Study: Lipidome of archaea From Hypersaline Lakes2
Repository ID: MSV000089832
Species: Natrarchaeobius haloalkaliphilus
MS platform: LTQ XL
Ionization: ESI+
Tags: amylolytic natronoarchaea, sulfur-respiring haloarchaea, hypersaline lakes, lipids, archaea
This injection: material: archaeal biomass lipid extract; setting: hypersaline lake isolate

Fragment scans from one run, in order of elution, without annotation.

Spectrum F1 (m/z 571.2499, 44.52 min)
masses: [177.1780, 199.1552, 207.8181, 221.2089, 243.2404, 251.7448, 265.2459, 273.6959, 313.3810, 319.7855, 341.8018, 362.0750, 363.0779, 363.9264, 386.1607, 428.2207, 436.7972, 437.6803, 450.4569, 458.9959, 526.8842, 548.9011]
heights: [0.11, 0.10, 0.22, 0.26, 0.10, 0.26, 0.16, 0.21, 0.11, 0.18, 0.35, 0.08, 0.10, 0.25, 0.17, 0.12, 0.14, 0.16, 0.38, 1.00, 0.15, 0.27]

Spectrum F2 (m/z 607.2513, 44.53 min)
masses: [133.1485, 177.2095, 199.1616, 221.2190, 243.1973, 265.3148, 295.6854, 309.2470, 333.7402, 339.7791, 341.4070, 355.7370, 377.7332, 385.3840, 397.3667, 399.8235, 421.8494, 472.5200, 481.0368, 563.1197, 585.0251, 591.4495]
heights: [0.08, 0.13, 0.08, 0.11, 0.04, 0.09, 0.08, 0.07, 0.10, 0.04, 0.13, 0.22, 0.18, 0.12, 0.04, 0.10, 0.06, 0.29, 1.00, 0.26, 0.15, 0.11]

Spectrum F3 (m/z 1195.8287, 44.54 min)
masses: [265.2100, 309.3290, 341.3476, 353.3029, 385.3270, 397.1967, 441.2490, 513.4637, 529.1719, 573.5640, 667.4814, 705.4802, 749.3666, 781.5444, 794.6748, 799.7584, 882.2995, 913.7766, 943.5598, 957.5107, 1107.9214, 1152.9232]
heights: [0.34, 0.37, 0.34, 0.19, 1.00, 0.22, 0.18, 0.15, 0.42, 0.36, 0.24, 0.58, 0.32, 0.25, 0.18, 0.21, 0.18, 0.17, 0.50, 0.16, 0.47, 0.36]

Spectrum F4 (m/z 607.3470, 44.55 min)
masses: [177.1325, 199.2048, 221.2621, 243.2177, 251.7271, 265.2531, 273.7328, 277.2535, 333.7130, 341.2682, 355.9803, 378.0571, 385.3240, 472.3169, 473.0986, 481.0491, 482.0494, 561.1913, 563.1595, 585.2545, 589.2518, 591.4763]
heights: [0.12, 0.07, 0.21, 0.08, 0.21, 0.09, 0.12, 0.11, 0.08, 0.11, 0.22, 0.17, 0.15, 0.17, 0.11, 1.00, 0.07, 0.06, 0.14, 0.21, 0.07, 0.22]

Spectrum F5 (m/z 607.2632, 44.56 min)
masses: [133.1412, 177.1603, 207.7544, 221.0832, 229.8750, 265.2892, 295.8292, 309.2532, 333.8441, 355.7462, 377.9164, 385.2455, 399.8862, 421.9861, 472.4659, 473.4967, 480.8602, 481.5774, 563.2968, 564.2700, 585.2109, 591.4357]
heights: [0.17, 0.15, 0.15, 0.23, 0.25, 0.14, 0.12, 0.09, 0.16, 0.26, 0.31, 0.19, 0.22, 0.12, 0.41, 0.09, 1.00, 0.55, 0.28, 0.12, 0.26, 0.18]

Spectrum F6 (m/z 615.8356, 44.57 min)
masses: [133.0578, 177.2073, 221.2827, 229.7711, 251.8734, 273.7729, 341.3464, 356.0525, 377.7939, 385.4307, 399.9917, 422.0307, 472.1960, 480.9371, 481.5862, 563.1462, 584.9125, 598.6314, 606.0867, 607.0238, 607.6852, 608.6003]
heights: [0.03, 0.04, 0.03, 0.04, 0.06, 0.07, 0.03, 0.08, 0.07, 0.05, 0.05, 0.06, 0.03, 0.23, 0.14, 0.06, 0.04, 0.04, 0.03, 1.00, 0.51, 0.04]

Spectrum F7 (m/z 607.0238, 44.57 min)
masses: [177.1738, 221.2150, 251.7624, 265.2675, 273.1125, 273.8412, 309.2790, 333.8133, 355.9500, 377.9337, 385.1963, 399.9649, 421.7100, 428.2175, 472.5692, 481.0397, 482.0335, 563.0643, 563.8386, 564.4675, 585.1915, 591.3557]
heights: [0.11, 0.14, 0.16, 0.11, 0.03, 0.14, 0.06, 0.11, 0.27, 0.19, 0.10, 0.12, 0.11, 0.04, 0.22, 1.00, 0.05, 0.13, 0.05, 0.04, 0.13, 0.11]

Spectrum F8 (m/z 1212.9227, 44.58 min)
masses: [265.2663, 309.2549, 341.3463, 385.2979, 397.3283, 441.2949, 485.5264, 529.3017, 573.4269, 617.5284, 661.4094, 705.4457, 737.4997, 749.4531, 913.6983, 943.6831, 1107.7618, 1151.7396, 1193.7805, 1195.2183, 1195.8413, 1196.8878]
heights: [0.05, 0.06, 0.06, 0.08, 0.05, 0.05, 0.05, 0.04, 0.05, 0.04, 0.06, 0.03, 0.03, 0.03, 0.02, 0.03, 0.02, 0.02, 0.05, 0.12, 1.00, 0.57]

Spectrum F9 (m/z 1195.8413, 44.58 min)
masses: [265.1252, 309.2128, 341.3914, 353.2882, 385.3931, 397.4188, 399.3249, 441.2943, 485.2241, 529.3180, 573.3210, 617.3671, 649.4284, 661.6841, 705.3857, 706.3679, 749.5698, 781.4360, 1019.6105, 1063.6082, 1107.6686, 1151.7909]
heights: [0.25, 0.31, 0.28, 0.41, 1.00, 0.53, 0.27, 0.53, 0.33, 0.44, 0.56, 0.30, 0.27, 0.29, 0.35, 0.25, 0.27, 0.27, 0.38, 0.53, 0.29, 0.47]

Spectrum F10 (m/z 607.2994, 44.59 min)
masses: [133.1347, 177.1623, 251.7791, 265.2042, 273.8301, 277.2661, 295.8561, 309.2912, 333.7552, 341.2356, 353.2999, 355.9608, 378.0345, 385.3782, 421.6515, 472.4756, 473.2447, 481.0960, 482.0739, 563.2067, 585.1508, 591.5531]
heights: [0.09, 0.10, 0.22, 0.08, 0.16, 0.12, 0.08, 0.07, 0.10, 0.10, 0.06, 0.21, 0.26, 0.13, 0.07, 0.14, 0.08, 1.00, 0.15, 0.17, 0.17, 0.21]

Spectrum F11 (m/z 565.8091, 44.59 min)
masses: [251.8401, 327.6843, 349.7360, 371.7613, 431.0933, 459.0755, 460.1120, 513.1829, 547.5952, 548.6851, 557.1180, 558.1235]
heights: [0.02, 0.02, 0.02, 0.03, 0.13, 0.13, 0.02, 0.03, 0.04, 0.03, 1.00, 0.08]

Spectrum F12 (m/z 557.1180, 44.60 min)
masses: [133.0974, 177.1964, 207.9080, 221.1308, 251.8160, 265.2689, 285.3048, 295.6974, 305.9685, 309.2544, 327.8430, 329.2058, 349.9884, 353.3929, 371.8927, 393.8969, 458.9599, 460.0551, 513.1304, 534.8810, 535.6434, 548.6177]
heights: [0.14, 0.15, 0.09, 0.18, 0.16, 0.10, 0.10, 0.07, 0.15, 0.08, 0.36, 0.13, 0.14, 0.06, 0.12, 0.05, 1.00, 0.05, 0.19, 0.11, 0.06, 0.07]

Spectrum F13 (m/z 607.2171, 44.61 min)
masses: [177.0971, 221.1679, 229.7471, 265.1708, 273.8692, 295.8079, 309.1943, 333.7112, 341.3435, 355.9777, 377.8609, 385.3987, 399.8910, 421.8976, 436.8131, 472.5168, 481.0407, 481.8249, 563.0063, 564.3334, 585.1578, 591.1867]
heights: [0.13, 0.17, 0.12, 0.10, 0.16, 0.06, 0.06, 0.11, 0.08, 0.24, 0.19, 0.16, 0.13, 0.09, 0.06, 0.24, 1.00, 0.06, 0.17, 0.07, 0.22, 0.07]

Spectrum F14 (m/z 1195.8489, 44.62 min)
masses: [309.2444, 341.2580, 353.1878, 385.4067, 397.3478, 441.1619, 485.3375, 529.4761, 561.1046, 573.2365, 617.4926, 661.5588, 705.4133, 749.4718, 799.7877, 887.7460, 944.0886, 944.7515, 1019.6751, 1107.5819, 1108.4681, 1151.8896]
heights: [0.86, 0.66, 0.67, 1.00, 0.53, 0.41, 0.61, 0.53, 0.41, 0.34, 0.55, 0.57, 0.60, 0.40, 0.66, 0.33, 0.58, 0.49, 0.47, 0.53, 0.54, 0.56]

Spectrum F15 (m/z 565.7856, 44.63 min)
masses: [229.7506, 251.8452, 285.2647, 295.8380, 327.9403, 329.2492, 350.0642, 371.7337, 431.0376, 450.5226, 459.0920, 460.0501, 513.1867, 535.2280, 547.4485, 548.4235, 549.3795, 557.0165, 557.6334]
heights: [0.02, 0.03, 0.02, 0.03, 0.05, 0.02, 0.04, 0.04, 0.13, 0.02, 0.18, 0.04, 0.04, 0.03, 0.05, 0.03, 0.03, 1.00, 0.42]

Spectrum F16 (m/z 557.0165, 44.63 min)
masses: [133.1413, 177.2238, 199.2234, 207.7883, 221.2264, 243.2316, 265.1776, 273.8076, 285.1980, 295.7109, 305.8679, 327.8966, 329.2281, 349.7462, 371.6572, 393.9418, 450.4467, 458.9870, 460.0491, 513.0288, 534.9395, 547.5591]
heights: [0.14, 0.11, 0.09, 0.10, 0.19, 0.06, 0.09, 0.14, 0.18, 0.08, 0.21, 0.26, 0.09, 0.20, 0.12, 0.07, 0.42, 1.00, 0.07, 0.21, 0.10, 0.05]

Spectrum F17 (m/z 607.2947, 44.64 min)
masses: [133.1552, 177.1859, 199.2091, 207.7963, 221.0824, 221.9362, 229.9059, 265.1657, 334.1459, 341.4043, 355.7514, 378.1174, 400.0386, 422.0432, 472.4128, 473.0217, 481.1791, 482.1197, 562.9123, 563.6724, 585.2515, 591.4840]
heights: [0.12, 0.10, 0.10, 0.07, 0.10, 0.08, 0.20, 0.10, 0.13, 0.08, 0.13, 0.18, 0.19, 0.08, 0.17, 0.14, 1.00, 0.17, 0.09, 0.19, 0.15, 0.08]

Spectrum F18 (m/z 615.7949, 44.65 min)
masses: [133.1425, 177.1640, 221.2507, 229.7601, 251.8408, 273.9263, 295.8163, 341.3422, 356.0440, 377.9974, 385.2669, 399.7236, 421.8229, 481.0863, 482.0204, 562.9350, 563.7773, 585.2935, 598.4365, 606.3215, 607.3129]
heights: [0.02, 0.02, 0.02, 0.02, 0.04, 0.05, 0.04, 0.03, 0.05, 0.06, 0.03, 0.04, 0.03, 0.26, 0.03, 0.03, 0.03, 0.05, 0.04, 0.11, 1.00]

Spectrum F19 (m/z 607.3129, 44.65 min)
masses: [199.1637, 221.1249, 243.2709, 265.2436, 273.8152, 295.8135, 309.2692, 317.7977, 333.8655, 341.3876, 353.1852, 355.7397, 377.7668, 385.4029, 400.0725, 436.8041, 472.4916, 481.0126, 562.8957, 563.5856, 584.9695, 591.5754]
heights: [0.07, 0.25, 0.11, 0.07, 0.11, 0.11, 0.10, 0.07, 0.10, 0.10, 0.07, 0.17, 0.19, 0.13, 0.14, 0.09, 0.27, 1.00, 0.18, 0.07, 0.15, 0.12]

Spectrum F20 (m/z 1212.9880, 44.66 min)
masses: [265.2257, 309.3266, 341.4128, 353.3174, 385.3536, 397.3930, 441.5053, 485.3106, 529.3924, 573.3358, 617.3162, 661.5465, 705.5910, 749.4957, 943.7100, 1107.7209, 1151.8829, 1152.8120, 1193.8315, 1195.1157, 1195.8643, 1196.8905]
heights: [0.03, 0.07, 0.05, 0.04, 0.07, 0.04, 0.02, 0.05, 0.05, 0.04, 0.03, 0.03, 0.02, 0.03, 0.04, 0.03, 0.03, 0.02, 0.07, 0.11, 1.00, 0.58]

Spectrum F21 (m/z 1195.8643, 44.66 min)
masses: [265.2993, 267.2278, 309.3798, 341.3602, 353.3585, 385.1277, 441.3527, 485.3510, 529.3531, 573.5081, 617.6111, 661.4551, 663.2122, 749.5978, 931.5176, 943.6022, 957.5498, 976.8260, 1063.7407, 1107.7942, 1151.8889, 1152.8049]
heights: [0.50, 0.21, 0.24, 0.30, 0.28, 0.61, 0.24, 0.59, 0.70, 0.29, 0.47, 0.27, 0.26, 0.20, 0.22, 0.63, 0.23, 0.29, 0.40, 0.43, 1.00, 0.21]

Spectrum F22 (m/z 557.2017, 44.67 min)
masses: [133.1320, 177.2279, 221.1566, 229.7652, 243.2214, 265.2188, 285.3424, 295.8120, 305.9384, 327.8901, 329.3405, 349.9996, 371.7359, 391.4149, 393.8448, 437.0815, 450.3664, 451.0540, 458.9862, 459.9289, 512.9718, 535.1316]
heights: [0.11, 0.13, 0.11, 0.19, 0.10, 0.06, 0.10, 0.08, 0.15, 0.29, 0.14, 0.22, 0.11, 0.05, 0.08, 0.05, 0.29, 0.07, 1.00, 0.06, 0.16, 0.17]

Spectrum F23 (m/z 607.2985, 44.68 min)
masses: [133.1614, 177.0977, 221.1958, 229.7431, 243.2931, 265.0609, 273.8137, 277.2313, 295.8464, 333.9808, 341.3708, 355.9956, 377.9842, 385.3589, 399.9962, 472.2889, 473.0298, 481.0763, 481.8651, 563.1393, 585.2142, 591.2940]
heights: [0.08, 0.13, 0.11, 0.21, 0.11, 0.12, 0.17, 0.11, 0.11, 0.16, 0.12, 0.25, 0.23, 0.12, 0.11, 0.19, 0.08, 1.00, 0.08, 0.14, 0.17, 0.25]

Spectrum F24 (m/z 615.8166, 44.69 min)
masses: [221.2381, 265.2171, 273.8193, 295.7935, 341.3744, 356.0859, 378.0377, 385.3548, 400.0301, 421.8537, 472.5572, 481.0822, 482.1115, 562.9600, 563.6285, 585.2415, 598.2905, 599.1568, 606.2051, 607.1918, 608.2623]
heights: [0.02, 0.02, 0.04, 0.04, 0.02, 0.06, 0.06, 0.03, 0.04, 0.03, 0.02, 0.25, 0.03, 0.03, 0.03, 0.05, 0.03, 0.03, 0.11, 1.00, 0.11]

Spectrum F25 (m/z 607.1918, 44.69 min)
masses: [177.1573, 199.0704, 221.2365, 243.1637, 252.3127, 265.2676, 295.8948, 309.2584, 333.7854, 339.6700, 341.3319, 355.2702, 355.9470, 378.0038, 384.1509, 443.5207, 472.3591, 481.0137, 563.0267, 563.6370, 585.0678, 591.4846]
heights: [0.11, 0.11, 0.16, 0.08, 0.06, 0.09, 0.05, 0.09, 0.12, 0.06, 0.07, 0.05, 0.19, 0.23, 0.06, 0.05, 0.26, 1.00, 0.15, 0.07, 0.19, 0.10]

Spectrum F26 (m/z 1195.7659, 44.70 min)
masses: [265.2048, 309.2482, 353.3835, 385.0712, 397.2527, 429.0756, 441.5017, 443.3206, 485.3925, 529.3768, 617.2802, 661.4507, 705.5332, 749.4254, 799.6376, 837.4286, 887.8936, 913.7234, 943.5806, 1019.6736, 1107.8130, 1151.6893]
heights: [0.31, 0.31, 0.40, 0.78, 0.58, 0.41, 0.55, 0.27, 0.64, 0.58, 0.90, 0.75, 0.45, 0.55, 0.41, 0.36, 0.29, 0.27, 0.41, 0.48, 1.00, 0.75]

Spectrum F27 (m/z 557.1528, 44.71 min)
masses: [133.1603, 177.1744, 221.0760, 243.2979, 265.2434, 273.7367, 305.9197, 309.3104, 317.7328, 327.8570, 329.2152, 349.8864, 353.4034, 371.8959, 414.9930, 450.5262, 458.8181, 459.5004, 512.9172, 534.8857, 535.5875, 548.5200]
heights: [0.22, 0.16, 0.16, 0.08, 0.08, 0.15, 0.16, 0.08, 0.08, 0.55, 0.20, 0.37, 0.06, 0.18, 0.06, 0.44, 1.00, 0.39, 0.25, 0.20, 0.09, 0.06]

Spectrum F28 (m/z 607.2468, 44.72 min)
masses: [177.0992, 221.2681, 229.7355, 243.2976, 265.1646, 273.7416, 295.8114, 309.2686, 333.8963, 341.3215, 353.4344, 355.9631, 377.9481, 385.2826, 400.1342, 472.3214, 473.1817, 481.0502, 481.9867, 563.0257, 585.2278, 591.4160]
heights: [0.13, 0.20, 0.22, 0.09, 0.09, 0.16, 0.09, 0.08, 0.21, 0.13, 0.08, 0.35, 0.25, 0.13, 0.13, 0.22, 0.09, 1.00, 0.10, 0.18, 0.19, 0.12]

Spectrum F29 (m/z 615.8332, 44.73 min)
masses: [177.1884, 221.2787, 229.8497, 251.8406, 273.8170, 333.9087, 341.2731, 355.9630, 378.0467, 385.2319, 399.7526, 472.2766, 480.8615, 481.5647, 563.2677, 584.8841, 597.7217, 598.6630, 606.1647, 607.0222, 607.6495, 608.6342]
heights: [0.03, 0.04, 0.04, 0.07, 0.08, 0.03, 0.04, 0.08, 0.09, 0.05, 0.05, 0.04, 0.22, 0.17, 0.06, 0.04, 0.03, 0.04, 0.19, 1.00, 0.42, 0.03]

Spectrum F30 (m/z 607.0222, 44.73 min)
masses: [133.1224, 177.1709, 199.2104, 221.1507, 229.7861, 265.2544, 273.8697, 309.2976, 334.0179, 353.2799, 355.8690, 377.7667, 385.4436, 399.7748, 472.2144, 472.9326, 481.0374, 562.1381, 562.9747, 563.6337, 585.1328, 591.6255]
heights: [0.10, 0.12, 0.10, 0.16, 0.15, 0.15, 0.06, 0.11, 0.11, 0.08, 0.19, 0.14, 0.13, 0.10, 0.12, 0.10, 1.00, 0.07, 0.10, 0.10, 0.24, 0.11]

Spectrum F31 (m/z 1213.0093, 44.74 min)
masses: [265.2145, 309.2849, 341.2297, 353.2215, 385.4109, 397.3196, 441.3311, 485.3853, 529.4847, 573.3864, 617.4250, 661.5335, 705.4605, 943.5657, 1107.8147, 1193.8210, 1195.7527, 1196.7914]
heights: [0.03, 0.04, 0.04, 0.04, 0.06, 0.04, 0.04, 0.05, 0.03, 0.04, 0.04, 0.03, 0.03, 0.04, 0.02, 0.13, 1.00, 0.46]

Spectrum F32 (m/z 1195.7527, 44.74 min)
masses: [309.2403, 341.0421, 353.3986, 385.2062, 397.2346, 441.4421, 485.4910, 529.2805, 530.4461, 573.4843, 617.3804, 749.3242, 781.4138, 793.7100, 799.8060, 825.3975, 867.9727, 943.4905, 944.6608, 1107.3630, 1108.7507, 1151.8652]
heights: [0.57, 0.59, 0.94, 1.00, 0.59, 0.99, 0.46, 0.48, 0.40, 0.97, 0.88, 0.49, 0.68, 0.41, 0.55, 0.47, 0.42, 0.70, 0.85, 0.43, 0.41, 0.72]

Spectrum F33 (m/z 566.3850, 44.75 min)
masses: [251.9632, 327.9555, 371.7525, 431.0059, 459.1364, 460.1514, 513.1528, 556.9878, 557.6594, 558.6537]
heights: [0.02, 0.03, 0.02, 0.08, 0.14, 0.04, 0.03, 1.00, 0.51, 0.03]

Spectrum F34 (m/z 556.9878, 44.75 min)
masses: [177.1038, 199.1440, 221.2103, 265.2092, 273.7696, 285.3553, 295.7386, 305.7408, 309.3006, 327.7557, 329.3628, 350.0190, 371.8808, 393.8031, 397.2248, 450.5391, 458.8369, 459.5143, 513.0069, 513.7986, 534.8777, 535.5867]
heights: [0.12, 0.10, 0.21, 0.12, 0.19, 0.11, 0.13, 0.14, 0.05, 0.28, 0.14, 0.25, 0.15, 0.05, 0.04, 0.43, 1.00, 0.35, 0.12, 0.06, 0.12, 0.08]

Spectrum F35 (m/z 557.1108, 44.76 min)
masses: [133.0945, 177.2155, 199.2493, 221.1553, 243.1764, 265.2484, 285.2885, 305.9523, 327.8524, 329.3299, 349.7247, 353.2813, 371.7393, 393.8283, 415.7205, 450.4139, 458.9709, 459.9642, 513.1453, 534.9481, 535.6127, 548.5681]
heights: [0.16, 0.13, 0.06, 0.19, 0.08, 0.09, 0.10, 0.19, 0.37, 0.15, 0.13, 0.04, 0.14, 0.06, 0.05, 0.29, 1.00, 0.04, 0.18, 0.13, 0.07, 0.08]

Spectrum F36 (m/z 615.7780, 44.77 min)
masses: [177.2055, 221.2191, 251.8512, 273.7017, 295.6851, 317.6559, 341.2679, 356.0887, 378.0268, 385.2864, 399.7233, 421.7525, 466.0491, 472.1404, 481.0896, 482.0176, 563.3157, 585.2963, 598.2595, 606.4324, 607.0577, 607.6795]
heights: [0.05, 0.05, 0.10, 0.09, 0.08, 0.07, 0.07, 0.11, 0.16, 0.07, 0.06, 0.05, 0.04, 0.05, 0.57, 0.10, 0.12, 0.08, 0.07, 0.97, 1.00, 0.69]

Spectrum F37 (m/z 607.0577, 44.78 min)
masses: [177.2118, 199.2145, 221.2159, 229.8250, 265.2563, 273.7744, 295.7226, 309.2961, 333.8123, 377.9435, 385.3475, 397.2754, 400.0478, 421.7160, 472.3953, 473.0421, 481.0316, 482.0830, 561.7907, 563.1074, 585.0454, 591.4342]
heights: [0.10, 0.05, 0.24, 0.15, 0.16, 0.15, 0.11, 0.06, 0.07, 0.13, 0.15, 0.05, 0.10, 0.05, 0.20, 0.06, 1.00, 0.06, 0.06, 0.16, 0.17, 0.15]

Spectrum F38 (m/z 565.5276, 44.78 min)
masses: [177.1051, 229.8784, 251.8609, 273.8335, 285.2781, 295.7304, 305.9077, 317.8185, 327.9338, 329.1257, 349.7871, 371.7455, 393.8501, 415.9381, 431.0152, 459.1795, 513.1665, 535.2390, 547.3804, 548.5666, 556.9203, 557.5995]
heights: [0.02, 0.03, 0.04, 0.05, 0.03, 0.04, 0.03, 0.02, 0.05, 0.04, 0.04, 0.05, 0.04, 0.02, 0.04, 0.31, 0.05, 0.04, 0.03, 0.04, 1.00, 0.50]

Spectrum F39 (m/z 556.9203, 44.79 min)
masses: [177.2135, 199.2345, 221.1843, 251.7275, 265.2426, 295.8726, 309.2785, 317.7920, 327.8448, 329.2427, 349.9283, 353.3116, 371.9733, 393.8511, 450.4535, 451.8919, 458.7926, 459.5489, 512.9882, 534.9620, 535.7867, 548.5406]
heights: [0.15, 0.09, 0.28, 0.32, 0.14, 0.18, 0.12, 0.11, 0.51, 0.18, 0.38, 0.11, 0.17, 0.06, 0.52, 0.06, 1.00, 0.41, 0.24, 0.18, 0.07, 0.11]

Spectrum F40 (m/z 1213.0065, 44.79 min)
masses: [265.3259, 309.2311, 353.2837, 385.2009, 397.3574, 441.3436, 485.3482, 529.3791, 573.4805, 617.3683, 661.5081, 705.4597, 749.3990, 793.6642, 855.6021, 943.7426, 1107.8651, 1151.9359, 1193.8623, 1195.0758, 1195.8418, 1196.7627]
heights: [0.04, 0.05, 0.08, 0.06, 0.07, 0.05, 0.06, 0.04, 0.06, 0.04, 0.05, 0.03, 0.03, 0.03, 0.02, 0.06, 0.03, 0.03, 0.33, 0.22, 1.00, 0.61]

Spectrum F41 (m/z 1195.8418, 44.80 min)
masses: [309.3672, 353.2897, 385.4673, 397.3864, 441.3422, 485.3799, 529.4738, 573.3433, 617.3841, 661.2670, 705.2704, 749.6664, 767.5475, 793.3676, 799.5968, 931.8918, 932.7761, 943.6689, 1063.8063, 1105.3711, 1149.7747, 1151.7251]
heights: [0.60, 0.70, 0.47, 0.86, 0.94, 0.64, 0.58, 0.83, 0.54, 0.63, 0.95, 0.41, 0.39, 0.50, 0.40, 0.44, 0.43, 1.00, 0.38, 0.36, 0.43, 0.88]

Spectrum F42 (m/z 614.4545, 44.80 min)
masses: [133.1376, 177.1539, 221.2195, 265.3088, 273.7924, 317.8129, 333.7449, 353.3771, 355.8051, 378.0332, 385.4417, 399.8957, 406.1593, 421.9548, 465.7858, 472.5687, 481.0413, 562.8871, 585.1553, 598.5400, 606.1522, 607.1423]
heights: [0.07, 0.07, 0.12, 0.07, 0.19, 0.07, 0.08, 0.04, 0.18, 0.22, 0.09, 0.13, 0.05, 0.13, 0.04, 0.12, 1.00, 0.16, 0.16, 0.07, 0.43, 0.64]

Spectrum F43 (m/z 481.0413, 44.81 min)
masses: [177.2247, 221.1725, 229.8079, 243.2430, 243.8976, 252.0203, 265.2472, 273.7635, 296.0908, 309.3358, 317.6757, 339.8579, 353.2068, 371.1758, 397.3485, 428.4982, 429.9200, 436.9521, 459.1496, 463.8214, 472.5236, 473.4175]
heights: [0.08, 0.20, 0.19, 0.06, 0.03, 0.06, 0.11, 0.11, 0.03, 0.03, 0.04, 0.03, 0.09, 0.03, 0.03, 0.15, 0.03, 0.16, 0.10, 0.05, 1.00, 0.05]

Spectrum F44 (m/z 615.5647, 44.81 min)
masses: [221.2407, 229.8162, 251.8279, 273.8637, 295.8495, 317.9140, 333.8409, 355.9449, 378.0081, 399.7984, 421.7417, 472.6667, 481.0656, 482.0528, 563.2487, 584.9291, 585.7695, 597.8015, 598.6922, 606.3165, 607.2382, 608.1934]
heights: [0.04, 0.04, 0.05, 0.06, 0.05, 0.03, 0.03, 0.07, 0.08, 0.04, 0.05, 0.04, 0.40, 0.05, 0.07, 0.05, 0.03, 0.04, 0.06, 0.57, 1.00, 0.10]

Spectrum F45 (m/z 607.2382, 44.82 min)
masses: [133.0065, 177.1931, 221.2019, 229.7984, 243.2085, 251.7365, 265.1595, 273.7235, 333.9068, 341.4089, 354.9861, 355.9713, 376.8729, 385.3082, 399.9334, 436.9542, 481.0309, 481.9748, 563.2000, 584.9450, 585.6389, 591.4339]
heights: [0.09, 0.10, 0.15, 0.19, 0.06, 0.18, 0.08, 0.15, 0.08, 0.07, 0.05, 0.12, 0.07, 0.12, 0.08, 0.06, 1.00, 0.07, 0.11, 0.08, 0.05, 0.10]

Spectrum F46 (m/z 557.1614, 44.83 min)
masses: [177.1756, 199.2473, 221.1186, 243.2156, 265.1762, 273.8430, 285.3534, 295.7388, 305.7125, 309.2076, 327.8666, 329.3036, 349.9918, 371.7150, 393.7204, 450.5139, 458.9493, 459.9055, 512.9656, 534.9550, 535.7057, 547.5570]
heights: [0.12, 0.09, 0.13, 0.04, 0.09, 0.13, 0.09, 0.08, 0.11, 0.06, 0.25, 0.09, 0.19, 0.11, 0.04, 0.26, 1.00, 0.07, 0.09, 0.09, 0.04, 0.05]

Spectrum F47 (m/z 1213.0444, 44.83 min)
masses: [265.2530, 309.2601, 341.3217, 353.2657, 385.4360, 397.3416, 441.3813, 485.3523, 529.2659, 573.3799, 617.4073, 661.4131, 705.5018, 749.4537, 793.4911, 943.6662, 1107.8690, 1151.8616, 1193.8408, 1194.9403, 1195.7775, 1196.8263]
heights: [0.04, 0.07, 0.04, 0.07, 0.06, 0.07, 0.04, 0.06, 0.05, 0.06, 0.06, 0.04, 0.03, 0.03, 0.03, 0.04, 0.04, 0.04, 0.45, 0.29, 1.00, 0.55]

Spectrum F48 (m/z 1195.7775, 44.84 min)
masses: [265.2919, 309.2931, 353.3661, 383.1969, 385.4722, 397.3398, 425.3929, 441.4793, 443.4561, 485.4300, 487.3392, 529.4387, 573.5125, 661.5172, 705.5723, 780.7159, 793.6563, 823.5433, 943.6911, 999.9532, 1107.9309, 1181.8652]
heights: [0.34, 0.54, 0.58, 0.37, 0.52, 1.00, 0.33, 0.69, 0.44, 0.62, 0.37, 0.44, 0.96, 0.34, 0.72, 0.71, 0.49, 0.57, 0.43, 0.32, 0.36, 0.53]

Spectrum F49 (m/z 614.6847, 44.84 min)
masses: [177.0788, 221.2304, 251.8333, 265.1937, 273.8690, 295.8092, 317.7207, 333.6640, 341.4150, 355.7651, 377.8554, 385.3889, 399.9120, 421.6654, 472.4828, 481.0589, 482.0407, 563.1368, 585.2562, 598.2829, 606.1437, 607.1328]
heights: [0.09, 0.09, 0.14, 0.07, 0.16, 0.15, 0.07, 0.06, 0.10, 0.15, 0.14, 0.09, 0.12, 0.09, 0.10, 1.00, 0.06, 0.15, 0.15, 0.11, 0.74, 0.82]

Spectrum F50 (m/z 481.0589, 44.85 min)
masses: [133.1145, 177.2305, 199.2096, 221.2675, 229.8089, 243.2426, 265.3156, 273.7552, 295.7569, 309.1904, 353.3361, 362.1635, 414.8036, 418.4039, 428.6841, 437.0833, 441.4674, 458.9477, 463.4022, 472.3680, 473.0278, 473.7867]
heights: [0.10, 0.09, 0.04, 0.11, 0.11, 0.05, 0.12, 0.09, 0.08, 0.02, 0.05, 0.03, 0.02, 0.02, 0.07, 0.10, 0.03, 0.12, 0.02, 1.00, 0.16, 0.04]

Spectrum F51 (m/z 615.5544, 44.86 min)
masses: [177.2302, 221.1648, 229.8023, 265.2494, 295.8189, 341.4126, 355.8073, 377.8244, 385.3781, 400.0919, 422.0237, 481.0665, 482.0435, 562.2482, 562.9507, 563.7048, 585.2354, 597.9593, 598.8006, 606.1400, 607.1926, 608.2792]
heights: [0.04, 0.05, 0.04, 0.03, 0.05, 0.03, 0.06, 0.08, 0.03, 0.04, 0.05, 0.40, 0.05, 0.03, 0.05, 0.05, 0.06, 0.04, 0.04, 0.65, 1.00, 0.08]

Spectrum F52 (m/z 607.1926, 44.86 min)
masses: [133.1237, 177.1435, 221.2666, 243.2336, 251.7622, 273.7919, 309.3046, 333.8987, 339.3345, 341.2732, 355.8168, 376.8762, 377.7301, 385.3603, 472.2062, 472.9665, 481.0213, 562.1618, 563.1992, 564.3095, 584.8421, 591.6216]
heights: [0.05, 0.09, 0.15, 0.07, 0.11, 0.15, 0.05, 0.08, 0.06, 0.08, 0.06, 0.06, 0.05, 0.07, 0.17, 0.07, 1.00, 0.12, 0.11, 0.06, 0.07, 0.08]

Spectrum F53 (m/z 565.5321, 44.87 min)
masses: [177.1110, 273.9238, 285.2133, 295.8419, 305.9068, 327.7301, 349.9454, 371.7390, 393.8795, 415.9852, 431.0406, 459.0922, 460.1046, 513.1732, 548.3680, 549.2013, 556.9778, 557.6393]
heights: [0.03, 0.04, 0.02, 0.04, 0.02, 0.03, 0.05, 0.04, 0.03, 0.02, 0.04, 0.25, 0.04, 0.05, 0.03, 0.03, 1.00, 0.39]

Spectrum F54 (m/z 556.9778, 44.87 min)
masses: [177.2308, 199.1910, 221.2473, 243.1880, 251.7268, 265.2747, 273.8219, 285.2655, 295.7404, 305.8301, 327.7291, 349.7879, 353.3479, 371.8805, 394.0103, 414.8979, 436.9986, 458.9567, 460.0200, 512.8959, 534.9117, 535.6528]
heights: [0.13, 0.07, 0.18, 0.08, 0.24, 0.08, 0.19, 0.12, 0.10, 0.16, 0.24, 0.22, 0.05, 0.11, 0.05, 0.05, 0.07, 1.00, 0.05, 0.13, 0.16, 0.08]

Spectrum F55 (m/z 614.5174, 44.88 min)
masses: [133.1115, 177.1681, 221.2378, 229.7849, 251.8175, 273.7624, 355.9698, 377.0722, 377.9618, 385.3187, 399.8084, 421.7429, 472.2582, 480.9251, 481.5417, 562.2333, 563.2307, 585.0286, 597.6898, 598.7014, 606.1103, 607.1010]
heights: [0.09, 0.10, 0.11, 0.11, 0.18, 0.19, 0.21, 0.09, 0.19, 0.09, 0.11, 0.09, 0.13, 0.79, 0.35, 0.07, 0.18, 0.09, 0.07, 0.12, 1.00, 0.68]

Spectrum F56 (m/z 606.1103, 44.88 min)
masses: [177.1570, 207.7799, 221.1844, 243.2003, 251.7400, 273.8256, 333.8171, 339.3151, 341.1826, 355.0152, 377.3044, 383.1823, 399.1879, 437.0003, 472.3608, 472.9735, 480.9959, 561.8919, 562.9700, 564.4692, 584.3640, 591.6755]
heights: [0.09, 0.04, 0.09, 0.04, 0.33, 0.16, 0.04, 0.07, 0.05, 0.07, 0.11, 0.05, 0.07, 0.09, 0.14, 0.04, 1.00, 0.06, 0.18, 0.04, 0.09, 0.04]

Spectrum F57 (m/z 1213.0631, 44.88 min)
masses: [265.2655, 309.2834, 339.2875, 341.3846, 353.3325, 383.3895, 385.3814, 397.3286, 441.3471, 485.3882, 529.5241, 573.3998, 617.5190, 661.6026, 705.4603, 749.4741, 943.5463, 1151.3613, 1193.8612, 1195.0476, 1195.8486, 1196.8893]
heights: [0.06, 0.08, 0.03, 0.05, 0.08, 0.04, 0.07, 0.08, 0.09, 0.05, 0.07, 0.08, 0.08, 0.05, 0.07, 0.04, 0.07, 0.03, 0.90, 0.73, 1.00, 0.61]

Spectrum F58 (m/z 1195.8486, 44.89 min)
masses: [309.2368, 341.3907, 353.1684, 383.2795, 385.2453, 441.3497, 485.3931, 486.5839, 529.3523, 530.3306, 573.3759, 617.4387, 661.4246, 705.5240, 749.6842, 793.5283, 837.5001, 841.7043, 943.4084, 944.5359, 1108.0215, 1151.8738]
heights: [0.48, 0.33, 0.32, 0.56, 1.00, 0.58, 0.71, 0.24, 0.50, 0.30, 0.47, 0.73, 0.63, 0.31, 0.42, 0.49, 0.27, 0.36, 0.67, 0.33, 0.44, 0.27]

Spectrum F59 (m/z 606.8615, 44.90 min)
masses: [133.0864, 177.1938, 207.7618, 221.2692, 265.2906, 333.8480, 341.2919, 354.9442, 355.9366, 376.9490, 378.0217, 383.2591, 385.3448, 398.8855, 458.9959, 472.5616, 480.9774, 562.1884, 563.1668, 584.1270, 585.2841, 591.4670]
heights: [0.07, 0.16, 0.08, 0.14, 0.06, 0.08, 0.05, 0.08, 0.10, 0.08, 0.06, 0.05, 0.04, 0.09, 0.05, 0.20, 1.00, 0.17, 0.07, 0.08, 0.07, 0.05]

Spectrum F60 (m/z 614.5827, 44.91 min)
masses: [133.1381, 221.1701, 251.7311, 265.2349, 274.2859, 295.8184, 317.8020, 341.2756, 355.7931, 377.8025, 385.3188, 400.0848, 421.9797, 472.2509, 480.8722, 481.5089, 562.9213, 584.9600, 597.6162, 598.7770, 606.1311, 607.1257]
heights: [0.06, 0.08, 0.16, 0.06, 0.05, 0.11, 0.06, 0.06, 0.07, 0.13, 0.08, 0.10, 0.05, 0.07, 0.55, 0.30, 0.10, 0.08, 0.06, 0.08, 1.00, 0.47]
